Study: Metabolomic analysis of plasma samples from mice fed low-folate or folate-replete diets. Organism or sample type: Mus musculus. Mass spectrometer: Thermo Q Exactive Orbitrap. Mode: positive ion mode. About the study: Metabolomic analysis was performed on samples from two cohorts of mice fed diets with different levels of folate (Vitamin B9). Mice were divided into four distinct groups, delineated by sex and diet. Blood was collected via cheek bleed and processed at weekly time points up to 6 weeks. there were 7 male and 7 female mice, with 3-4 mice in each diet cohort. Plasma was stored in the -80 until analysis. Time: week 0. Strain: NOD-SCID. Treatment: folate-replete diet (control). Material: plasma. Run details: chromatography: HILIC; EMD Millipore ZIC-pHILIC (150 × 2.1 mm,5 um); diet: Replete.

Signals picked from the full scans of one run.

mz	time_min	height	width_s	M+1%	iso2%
216.014	10.34	4.7e5	11	-	-
227.064	10.34	4.3e5	9	-	-
715.709	10.34	4.0e5	23	-	-
682.039	10.34	3.6e5	13	-	-
679.969	10.34	2.2e5	23	-	-
237.996	10.34	2.1e5	12	-	-
146.027	10.34	1.8e5	11	-	-
206.114	10.34	1.6e5	7	-	-
136.048	10.34	1.5e5	8	-	-
188.055	10.36	4.0e5	12	-	-
683.222	10.36	3.3e5	6	-	-
192.033	10.36	3.2e5	14	-	-
652.300	10.36	2.9e5	21	-	-
234.025	10.36	2.7e5	9	-	-
653.563	10.36	2.6e5	11	-	-
279.155	10.36	2.1e5	19	-	-
233.150	10.36	1.9e5	9	-	-
241.155	10.36	1.7e5	69	-	-
445.165	10.36	1.5e5	27	-	-
163.133	10.36	1.4e5	27	-	-
142.098	10.36	1.2e5	33	-	-
715.901	10.38	1.9e5	12	-	-
123.964	10.38	1.9e5	86	-	-
780.549	10.38	1.3e5	36	-	-
327.127	10.40	5.5e5	12	-	-
245.113	10.40	4.2e5	14	-	-
104.079	10.40	3.8e5	8	-	-
180.087	10.40	3.7e5	12	-	-
212.013	10.40	2.3e5	77	-	-
625.163	10.40	1.8e5	8	-	-
423.183	10.40	1.4e5	13	-	-
94.065	10.40	1.2e5	7	-	-
304.186	10.40	1.1e5	9	-	-
683.314	10.42	4.2e5	19	-	-
681.994	10.42	3.9e5	19	-	-
144.048	10.42	2.9e5	24	-	-
873.626	10.42	2.0e5	21	-	-
288.119	10.42	1.7e5	9	-	-
231.124	10.42	1.5e5	46	-	-
157.097	10.44	2.2e5	14	-	-
